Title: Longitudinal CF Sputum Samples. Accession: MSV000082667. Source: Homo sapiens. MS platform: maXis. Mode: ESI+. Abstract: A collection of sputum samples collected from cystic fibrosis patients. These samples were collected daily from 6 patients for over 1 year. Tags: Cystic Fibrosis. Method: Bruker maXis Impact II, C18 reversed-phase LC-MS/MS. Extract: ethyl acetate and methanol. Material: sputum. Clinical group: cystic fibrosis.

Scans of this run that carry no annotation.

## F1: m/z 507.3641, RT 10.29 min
141.0519 105
193.0468 166
201.1138 117
206.1562 87
288.1857 100
318.7894 90
393.2244 187
395.2451 142
505.3471 148
507.3625 999

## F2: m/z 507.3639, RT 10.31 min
221.1956 54
232.1309 44
248.1105 42
281.1052 63
339.3072 51
395.2372 128
408.7857 47
447.2991 55
505.3505 43
507.3626 999

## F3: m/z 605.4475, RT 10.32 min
153.0913 323
207.0646 360
227.0932 810
435.2659 233
490.3134 658
493.2710 435
493.4110 228
545.3877 235
602.4355 999
603.4420 717

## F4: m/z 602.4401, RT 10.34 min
179.0714 34
225.0743 114
227.0902 99
376.1735 95
378.1875 33
488.2975 54
490.3117 210
491.3141 67
600.4271 226
602.4368 999

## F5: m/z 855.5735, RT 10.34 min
332.1825 118
360.1766 126
378.1927 144
415.2199 205
435.2417 176
517.3386 139
684.4318 108
782.5406 131
788.5670 157
855.5701 999

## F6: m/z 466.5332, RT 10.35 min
108.0866 42
183.1198 52
184.0697 46
202.1137 51
259.2396 49
270.3101 43
278.1110 65
353.1520 47
367.2697 69
466.5318 999

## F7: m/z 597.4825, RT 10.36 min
190.1225 147
192.1380 170
218.1174 89
220.0973 101
236.1279 102
262.1064 213
264.1230 999
265.1278 100
282.1328 157
488.2993 130

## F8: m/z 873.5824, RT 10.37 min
184.0751 112
435.2124 89
607.3705 82
701.4652 82
791.5904 140
792.5696 139
813.5654 203
814.5533 119
871.5276 129
873.5757 999

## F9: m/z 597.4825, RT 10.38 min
190.1230 189
192.1378 306
218.1185 83
220.0978 102
236.1286 241
262.1074 283
264.1225 999
265.1253 114
282.1327 182
488.2958 101

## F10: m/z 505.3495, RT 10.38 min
139.0745 79
181.9957 84
223.2147 76
236.2375 73
281.0999 273
282.1033 158
316.7970 85
393.2274 808
394.2293 111
505.3500 999

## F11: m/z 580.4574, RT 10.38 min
101.0589 103
192.1389 146
216.1067 191
236.1216 197
248.0864 107
262.1133 298
263.1064 142
264.1215 999
265.1235 118
442.1682 150

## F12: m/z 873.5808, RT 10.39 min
301.1066 75
388.1772 60
397.1837 71
467.2412 77
747.4839 78
806.5692 124
813.5550 135
814.5546 102
871.5176 67
873.5795 999

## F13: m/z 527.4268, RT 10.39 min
95.0852 70
195.1056 84
283.2631 71
347.3270 81
507.4456 72
508.4206 76
508.4576 74
511.3857 81
525.4331 160
527.4313 999

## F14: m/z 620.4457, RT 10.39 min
177.1192 201
280.1818 193
362.3467 216
365.3309 195
415.9677 227
539.9989 255
617.3973 227
617.4546 206
618.4297 229
620.4500 999

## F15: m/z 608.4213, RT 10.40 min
207.0615 203
227.0915 484
283.2621 320
435.2580 252
495.2999 450
496.3026 255
547.3973 274
605.4050 634
606.4057 232
608.4221 999

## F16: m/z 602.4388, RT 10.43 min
209.0801 30
225.0732 20
227.0912 17
265.1296 26
378.1885 47
488.2964 26
490.3118 228
491.3178 85
600.4248 40
602.4376 999

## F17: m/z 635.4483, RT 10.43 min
133.0877 66
391.1918 89
409.1962 64
521.3102 171
522.3154 104
523.3235 145
632.4504 94
633.4357 705
633.5470 63
635.4493 999

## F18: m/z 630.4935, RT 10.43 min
149.0592 204
169.0505 363
195.0664 276
197.0759 231
221.0429 423
223.0589 201
239.0538 486
241.0690 999
242.0722 235
521.3118 504

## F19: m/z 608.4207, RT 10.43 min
211.0588 381
238.0776 308
239.0534 301
283.2703 261
350.1987 498
407.3231 220
495.2924 548
605.4238 711
606.4055 240
608.4200 999

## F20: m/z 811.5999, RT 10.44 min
117.0897 280
146.9813 311
175.1320 245
184.0730 999
233.1710 394
380.1784 286
447.2944 270
679.4612 243
737.5099 244
809.5869 270

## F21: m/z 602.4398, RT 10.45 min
209.0812 28
223.0983 26
255.0866 27
269.1024 26
378.1878 17
488.2978 43
490.3133 220
491.3143 82
600.4200 79
602.4376 999

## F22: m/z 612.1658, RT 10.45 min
210.0740 282
223.0632 845
225.0432 550
238.0711 328
241.0699 230
283.2583 240
299.0605 822
350.1938 357
355.0712 999
356.0724 324

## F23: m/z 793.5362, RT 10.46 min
184.0733 999
185.0775 175
366.2259 125
380.1870 140
666.4890 154
730.4876 140
732.4971 182
789.5455 188
790.5441 186
791.5015 206

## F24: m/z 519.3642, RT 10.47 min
123.0680 81
133.0986 117
138.0967 73
151.1101 113
250.1403 168
271.1908 70
407.2468 211
408.2405 112
409.2608 78
519.3635 999

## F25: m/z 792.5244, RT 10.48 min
184.0730 999
651.5380 85
731.4977 132
732.5003 168
733.4937 91
788.5492 323
789.5390 121
790.5151 108
790.5530 123
792.5222 598

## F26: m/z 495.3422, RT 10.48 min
93.0698 80
109.0668 81
153.0555 83
181.0627 93
199.0627 82
252.1654 90
324.1369 86
383.2149 276
384.2206 224
495.3433 999

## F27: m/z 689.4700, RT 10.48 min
184.0759 432
306.1273 315
309.1321 306
410.2568 158
431.2295 160
626.4374 647
628.4461 208
686.4562 793
687.4707 583
689.4693 999

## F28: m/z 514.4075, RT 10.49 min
109.0655 548
137.0594 109
153.0533 93
171.0631 148
181.0487 999
182.0546 143
199.0625 74
256.2653 255
283.2612 216
512.4957 75

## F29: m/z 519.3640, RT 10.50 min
123.0823 42
191.1121 38
250.1447 85
256.2554 38
407.2403 274
408.2430 74
459.4399 38
461.3558 68
517.4644 50
519.3643 999

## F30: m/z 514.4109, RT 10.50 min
97.0997 60
109.0668 281
153.0554 115
181.0490 999
182.0567 147
199.0575 164
256.1275 58
256.2623 195
283.2630 146
512.4968 85

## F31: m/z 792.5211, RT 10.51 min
184.0729 999
651.5231 164
710.5157 180
725.5729 149
726.5655 165
729.4741 133
732.4985 124
788.5486 350
789.5464 297
792.5284 713

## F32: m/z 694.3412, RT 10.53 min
275.1389 102
281.1031 123
336.1717 110
632.4482 131
653.3185 999
654.3249 261
655.3252 336
656.3161 147
691.4697 107
692.4831 230

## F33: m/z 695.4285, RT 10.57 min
131.0847 11
184.0733 27
294.1334 10
311.2922 16
653.3185 75
654.3215 27
655.3121 17
656.3113 15
693.4642 12
695.4264 999

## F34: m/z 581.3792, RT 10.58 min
133.0907 83
177.0861 90
229.1091 82
282.2852 101
286.0298 69
397.2383 164
428.4389 78
469.2585 420
470.2546 297
581.3829 999

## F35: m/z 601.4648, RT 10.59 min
146.1177 67
177.0870 999
178.0899 223
193.1187 473
207.1016 189
237.1144 72
295.1880 362
337.2330 86
338.2361 128
455.3286 225

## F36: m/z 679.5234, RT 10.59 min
279.1324 245
391.2599 999
392.2586 261
421.2701 335
437.3297 165
465.3317 573
466.3347 166
505.3303 177
595.4666 237
679.5292 333

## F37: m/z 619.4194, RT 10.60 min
222.0909 65
236.2319 135
268.0935 65
507.2910 109
508.3032 102
616.4729 97
616.5785 126
617.4637 156
617.5693 67
619.4208 999

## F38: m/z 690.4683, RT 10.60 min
131.0859 174
184.0745 216
213.1738 190
235.1314 239
255.2092 149
306.2047 193
577.3393 317
687.4879 195
688.4640 343
690.4678 999

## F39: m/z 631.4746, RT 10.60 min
177.0878 999
193.0461 195
194.1220 136
223.1309 138
239.0542 201
257.0613 351
295.1899 274
337.2323 482
455.3388 145
521.3109 247

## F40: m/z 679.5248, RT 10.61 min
279.1345 320
353.2035 211
391.2605 999
392.2621 215
437.3359 120
465.3334 385
483.3373 143
521.3973 128
595.4642 152
679.5267 175

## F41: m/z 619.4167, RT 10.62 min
236.2423 58
239.0475 41
265.2715 49
282.2784 40
347.2263 43
507.2946 147
509.2945 49
617.4346 60
617.5557 77
619.4136 999

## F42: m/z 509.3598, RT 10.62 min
209.0778 47
239.2533 60
256.2638 178
283.2588 152
320.7971 43
364.8126 43
397.2336 377
398.2368 233
489.8054 47
509.3577 999

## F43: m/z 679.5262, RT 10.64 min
279.1337 205
391.2574 999
392.2646 316
409.2709 338
437.3358 128
465.3354 163
483.3438 164
521.3926 313
595.4698 150
679.5246 279

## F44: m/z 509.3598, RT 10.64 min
217.1264 115
246.1170 98
274.2838 103
283.2683 167
295.1477 98
318.7951 105
397.2376 559
398.2524 119
399.8188 86
509.3615 999

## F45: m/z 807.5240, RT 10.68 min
146.9824 226
184.0725 509
311.1135 165
601.5215 84
623.4967 125
624.5098 77
747.4973 272
748.4922 87
805.5110 165
807.5247 999

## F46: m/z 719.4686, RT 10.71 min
184.0728 502
267.0794 393
283.0788 179
341.1661 306
575.5074 120
607.3385 194
715.5435 125
716.5281 407
717.5085 371
719.4764 999

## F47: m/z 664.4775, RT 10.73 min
165.0530 156
311.2955 458
312.3045 200
334.2028 156
440.2239 202
492.3262 237
552.3494 593
554.3536 153
662.4854 138
664.4731 999

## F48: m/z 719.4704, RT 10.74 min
184.0701 239
249.0780 80
267.0854 593
285.0965 139
341.1598 131
342.1594 80
576.5090 100
716.5170 167
717.5232 160
719.4674 999

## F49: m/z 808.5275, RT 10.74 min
146.9814 305
184.0744 873
293.1045 237
623.5023 381
624.5016 418
747.4913 712
748.4987 319
805.5032 331
806.5519 705
808.5281 999

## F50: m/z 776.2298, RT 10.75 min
167.0539 173
223.0618 343
299.0601 565
355.0695 999
356.0708 316
357.0652 208
359.0291 239
371.0996 395
429.0885 380
721.4851 178

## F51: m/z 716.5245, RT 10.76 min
184.0729 194
239.0927 135
265.0674 157
267.0842 999
283.0803 233
285.0994 666
341.1616 496
342.1550 143
713.5464 313
716.5167 208

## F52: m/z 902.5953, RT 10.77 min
155.1378 87
184.0819 100
237.0758 81
309.1319 99
310.1443 79
369.1544 137
406.1991 75
449.2031 86
900.5790 191
902.5931 999

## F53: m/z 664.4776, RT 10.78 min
278.1400 53
311.2936 95
324.1451 58
440.2249 115
552.3538 356
553.3521 129
554.3561 55
661.4601 107
662.4894 103
664.4788 999

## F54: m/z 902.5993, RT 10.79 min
309.1353 75
366.1606 71
406.1767 98
485.2795 66
537.3348 52
832.5937 53
842.5804 65
844.6418 62
900.5814 137
902.5928 999

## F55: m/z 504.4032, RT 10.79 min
129.0721 107
143.0842 999
144.0875 137
149.1375 82
189.0922 908
227.1080 275
228.1192 82
297.1269 86
301.2164 158
339.3270 144

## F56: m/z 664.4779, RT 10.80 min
311.2911 161
380.2073 145
396.2426 92
440.2279 131
492.3273 89
551.3757 110
552.3512 562
553.3570 150
662.4975 360
664.4794 999

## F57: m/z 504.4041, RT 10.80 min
131.0927 82
143.0862 999
144.0862 76
171.1192 69
189.0891 396
190.0938 160
199.1073 70
301.2127 75
329.2506 72
406.3896 74

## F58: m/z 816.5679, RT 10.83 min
184.0701 186
265.1031 128
281.1106 83
283.1173 212
284.1219 116
289.1675 66
381.2021 69
756.5399 86
814.5482 241
816.5640 999

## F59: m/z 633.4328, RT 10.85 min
150.0636 32
175.0982 30
195.0626 73
240.0533 46
251.1262 33
409.1813 57
521.3095 226
522.3175 68
523.3165 65
633.4338 999

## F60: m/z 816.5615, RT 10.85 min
237.1122 61
263.0901 49
265.1125 66
283.1168 285
325.1396 79
362.1607 84
756.5316 66
813.5541 85
814.5601 122
816.5594 999
